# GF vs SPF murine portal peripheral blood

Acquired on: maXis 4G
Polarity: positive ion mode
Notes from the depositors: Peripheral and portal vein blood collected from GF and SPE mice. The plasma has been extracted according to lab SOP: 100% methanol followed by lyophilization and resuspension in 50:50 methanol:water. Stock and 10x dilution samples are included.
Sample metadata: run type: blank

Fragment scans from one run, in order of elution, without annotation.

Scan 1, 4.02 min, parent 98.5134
78.001;14
87.006;100
88.007;5
96.011;75
97.011;8

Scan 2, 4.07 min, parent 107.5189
75.010;10
77.000;9
78.001;12
82.068;12
86.008;70
87.007;26
88.932;23
89.941;12
91.057;10
93.020;100
95.013;74
95.032;13
96.010;46
102.027;15
105.029;21

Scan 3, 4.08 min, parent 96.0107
74.992;11
78.000;12
86.009;13
87.006;100
90.949;5
93.001;6
93.022;25
94.023;7
96.010;84

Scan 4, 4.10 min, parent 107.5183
75.011;17
78.001;38
84.018;30
86.007;61
86.975;13
87.005;28
88.933;28
90.904;10
93.023;100
95.016;29
96.011;54
97.007;6
99.018;12
102.027;10
105.035;11

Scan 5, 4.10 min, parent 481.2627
87.044;5
115.961;7
172.072;6
175.095;6
206.936;5
217.936;5
242.041;5
244.864;5
247.072;5
256.956;10
278.111;6
286.911;6
293.039;6
295.149;6
300.337;5
301.959;5
303.018;7
310.047;7
328.952;9
344.255;5
351.996;7
355.879;5
368.989;9
379.939;5
381.789;6
387.961;5
390.069;5
394.825;5
404.994;5
413.205;6
414.988;5
423.305;5
426.986;6
459.376;7
478.227;8
481.263;100

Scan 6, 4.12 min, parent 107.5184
76.999;16
78.002;20
80.932;8
84.017;14
86.007;100
87.005;48
88.933;21
90.902;11
93.022;31
95.013;40
96.010;46
96.066;5
97.952;8
102.024;5
104.017;13
105.015;11
105.029;13

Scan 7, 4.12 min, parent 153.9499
80.933;8
82.073;7
86.945;15
90.948;10
95.088;23
96.005;8
102.949;13
103.957;8
104.042;12
108.961;33
109.075;11
109.098;9
109.960;100
111.081;17
112.922;8
113.966;61
115.118;11
121.005;9
121.032;9
127.970;8
128.024;9
131.975;35
132.047;8
135.947;11
137.102;18
141.047;8
144.032;8
145.992;8
151.949;7

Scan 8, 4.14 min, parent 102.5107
79.019;43
88.025;100
91.004;8
97.029;69

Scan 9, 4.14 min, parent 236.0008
101.065;26
117.042;41
123.049;30
123.084;48
129.969;34
131.001;48
134.897;26
137.005;29
144.962;25
148.986;32
149.013;60
150.987;45
157.023;29
158.936;29
159.051;36
163.009;55
164.957;27
164.987;100
172.048;44
172.948;56
173.102;33
177.011;41
180.077;29
180.998;26
186.971;45
190.999;52
193.974;29
194.985;36
196.010;29
200.951;30
201.126;26
211.015;43
211.935;45
213.938;51
218.864;45
223.007;39

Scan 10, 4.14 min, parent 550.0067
113.965;10
115.961;30
133.972;14
165.055;9
173.993;6
177.094;9
183.007;6
213.025;7
247.936;16
254.143;6
276.167;9
307.822;6
336.174;7
340.218;7
346.922;6
391.003;7
399.099;6
411.898;7
442.399;7
449.852;6
458.944;7
463.801;6
467.989;7
477.983;6
491.341;8
500.566;6
508.985;7
517.799;7
524.487;9
525.997;18
526.262;6
526.994;100
527.089;7
527.489;26
527.989;22
537.110;9

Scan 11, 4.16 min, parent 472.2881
80.060;20
89.062;100
100.859;27
102.066;16
133.084;43
145.034;21
146.096;21
155.102;52
156.995;27
166.089;21
177.114;80
182.048;18
191.000;20
214.910;18
215.140;27
221.142;41
226.055;19
226.964;17
242.123;20
243.155;34
253.066;18
293.153;22
296.893;21
296.983;21
313.771;18
326.773;17
341.043;17
344.995;19
369.044;21
402.835;18
421.987;18
423.135;21
428.969;32
429.980;18
445.284;21
451.533;20

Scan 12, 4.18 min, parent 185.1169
81.070;36
97.972;17
98.974;23
111.043;25
113.965;38
114.969;53
116.963;29
117.980;22
122.910;25
126.970;20
128.896;16
128.949;16
129.996;19
131.980;25
132.972;23
139.025;18
141.961;76
142.963;33
143.919;50
143.963;38
144.979;27
145.107;19
149.062;17
159.969;18
160.971;99
161.097;25
161.971;71
163.115;87
164.985;21
167.148;17
169.992;18
176.129;17
179.980;28
181.123;42
181.952;36
185.114;100

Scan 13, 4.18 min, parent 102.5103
79.020;51
80.020;6
88.025;100
91.003;4
97.030;70
98.028;4
100.007;5

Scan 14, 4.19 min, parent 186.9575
75.027;24
77.008;15
90.946;16
97.972;14
101.966;12
105.935;11
111.047;12
113.967;24
117.963;10
119.976;14
127.094;33
128.956;22
129.969;14
131.973;15
140.092;12
144.957;15
145.102;21
145.930;12
145.956;15
146.968;15
147.983;13
148.037;11
153.966;18
159.971;35
162.990;21
163.035;11
163.115;100
163.943;37
163.967;21
164.118;28
164.988;99
181.061;11
181.125;13
181.952;41
182.129;23
183.060;11

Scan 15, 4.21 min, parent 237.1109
97.067;10
109.982;12
113.969;12
122.967;16
123.042;59
131.000;13
131.075;12
131.922;18
131.960;13
132.905;11
133.905;16
134.905;11
146.064;15
146.971;10
150.997;11
153.945;11
162.972;10
163.114;10
164.987;12
166.015;12
171.051;11
172.949;16
177.015;13
179.115;11
181.124;12
184.984;12
193.995;10
194.892;9
194.984;9
195.017;15
213.240;9
214.918;15
215.915;10
218.101;12
219.052;10
237.111;100

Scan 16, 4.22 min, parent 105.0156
81.013;41
90.020;42
90.949;26
93.001;71
93.999;35
95.004;44
99.026;100
99.950;29
100.968;22

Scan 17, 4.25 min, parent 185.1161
75.026;18
97.970;30
98.975;22
111.081;11
113.966;36
114.957;46
115.056;10
116.972;13
117.979;16
123.080;12
125.095;10
126.052;12
128.958;12
130.947;12
132.971;13
141.960;11
142.962;30
143.962;28
145.108;18
145.930;26
145.955;10
150.986;11
153.957;12
157.994;11
159.972;37
160.973;51
161.971;50
163.117;100
163.940;15
163.962;19
168.118;11
171.019;11
178.000;10
181.128;25
181.955;10
185.115;57

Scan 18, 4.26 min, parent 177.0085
77.005;13
84.960;25
91.063;11
97.064;14
98.069;22
100.994;10
107.959;11
113.966;16
128.949;13
128.965;10
131.000;37
132.031;14
135.975;14
138.060;12
141.096;14
141.946;16
142.953;15
147.026;16
148.975;14
149.014;100
150.020;18
151.991;19
155.032;19
156.062;15
158.081;17
158.965;15
159.139;11
161.022;12
164.052;15
164.986;26
167.025;34
168.928;19
169.090;18
170.920;16
173.052;16
177.008;34

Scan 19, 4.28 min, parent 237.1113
83.005;17
84.939;17
125.062;18
128.955;16
130.927;16
132.045;23
132.974;28
134.905;21
145.020;19
146.978;17
148.113;16
149.022;15
154.971;16
162.075;17
164.986;41
165.092;22
167.120;18
172.947;53
181.987;18
182.997;18
186.921;21
190.961;22
192.009;18
194.035;16
194.985;24
195.022;18
201.924;17
204.006;16
204.073;24
211.058;17
212.979;18
213.050;17
216.033;16
216.085;19
219.178;18
237.113;100

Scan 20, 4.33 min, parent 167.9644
84.962;100
91.018;5
98.040;7
102.971;9
105.965;8
108.939;4
109.064;4
115.019;5
117.007;5
123.080;16
124.082;5
124.971;4
125.015;4
125.060;5
125.990;23
126.925;4
131.974;8
144.000;22
144.959;5
145.051;5
149.015;5
151.108;9
154.052;5
154.978;5
163.014;7
164.991;6
165.068;4
167.965;17

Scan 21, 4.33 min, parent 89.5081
78.000;14
87.006;100

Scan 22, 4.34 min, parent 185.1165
97.971;33
98.973;25
109.062;18
113.965;49
114.958;26
115.970;16
117.977;19
121.103;31
127.095;63
128.955;27
131.975;32
133.980;12
139.997;13
141.959;50
142.962;99
143.920;24
143.961;45
145.106;38
145.955;15
149.988;17
159.950;10
159.971;52
160.976;24
161.103;11
161.931;17
161.971;53
163.086;11
163.115;85
163.943;20
164.984;19
166.041;11
178.988;12
179.982;10
181.126;88
181.951;16
185.115;100

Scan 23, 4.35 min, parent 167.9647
77.041;7
81.074;8
84.961;100
86.959;4
90.005;6
105.964;6
107.087;12
107.960;5
109.067;5
114.057;5
117.049;7
122.958;7
123.084;19
123.120;6
124.956;8
125.097;6
125.955;7
126.064;5
127.076;6
133.087;5
134.079;5
139.007;7
139.075;5
140.068;5
143.996;15
144.958;5
145.001;6
149.017;7
149.955;14
150.955;7
152.039;9
156.063;5
162.018;5
162.969;5
165.973;5
167.964;9

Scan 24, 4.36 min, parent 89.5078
78.000;10
87.005;100

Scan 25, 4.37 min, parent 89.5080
78.000;15
82.998;8
87.005;100

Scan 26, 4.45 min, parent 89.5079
78.000;10
87.005;100

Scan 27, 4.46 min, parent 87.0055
78.001;18
84.018;16
87.006;100

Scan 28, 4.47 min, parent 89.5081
78.000;17
82.998;4
87.005;100

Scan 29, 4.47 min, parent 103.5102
79.021;60
81.995;30
88.024;100
90.019;27
91.005;92
92.000;14
97.029;65
99.025;26
101.006;30
101.997;26

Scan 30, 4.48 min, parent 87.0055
77.999;36
84.016;100
87.005;88

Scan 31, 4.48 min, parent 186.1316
75.028;9
76.934;6
85.067;8
89.043;6
97.967;5
109.067;8
113.965;9
114.957;8
115.966;5
116.952;6
127.096;20
129.979;5
132.970;7
141.962;4
143.958;11
144.958;5
145.109;14
145.927;5
146.974;5
147.988;4
148.974;5
159.034;4
161.932;5
161.946;5
161.971;5
163.116;100
163.938;5
164.117;7
164.988;9
172.989;9
181.127;33
181.955;16
186.132;8

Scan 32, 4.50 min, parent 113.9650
80.997;1
81.999;3
82.017;2
90.002;2
90.949;22
91.003;17
92.002;10
93.001;1
95.006;2
97.967;1
98.006;1
100.008;6
100.945;9
101.008;4
103.009;1
103.023;2
104.010;2
107.878;1
108.960;3
113.965;100

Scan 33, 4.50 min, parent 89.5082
78.000;12
86.008;4
87.006;100

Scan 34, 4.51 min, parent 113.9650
80.997;1
82.000;3
82.993;2
84.955;1
86.995;1
89.965;1
90.949;19
91.002;18
92.002;10
93.001;1
96.012;1
97.064;1
97.971;4
99.007;1
100.008;8
100.861;1
100.945;4
101.010;2
102.012;1
103.014;4
103.129;1
104.015;3
104.955;1
107.949;1
108.961;5
110.011;1
111.971;2
112.065;1
113.965;100

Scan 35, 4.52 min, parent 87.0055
77.999;71
87.005;100

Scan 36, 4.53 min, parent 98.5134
78.001;19
82.999;6
87.006;82
88.007;6
95.013;5
96.010;100
97.010;5

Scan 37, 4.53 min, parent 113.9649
78.001;2
80.014;1
81.998;3
82.995;4
83.061;1
86.003;2
88.936;2
90.004;2
90.949;26
91.002;22
92.001;17
95.026;1
96.003;2
97.968;3
100.007;4
100.944;5
101.007;4
102.009;3
105.958;1
108.014;1
108.958;2
112.030;1
113.965;100

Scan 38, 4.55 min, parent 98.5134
77.999;17
86.007;5
87.006;100
88.005;6
95.012;5
96.010;67
97.010;4

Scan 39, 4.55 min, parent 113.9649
81.998;3
90.949;33
91.002;20
92.002;12
100.008;9
100.026;2
100.943;4
101.007;5
107.011;1
108.958;8
113.965;100

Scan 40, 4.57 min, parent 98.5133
77.999;13
82.998;5
87.005;100
88.006;7
96.011;76
97.011;5
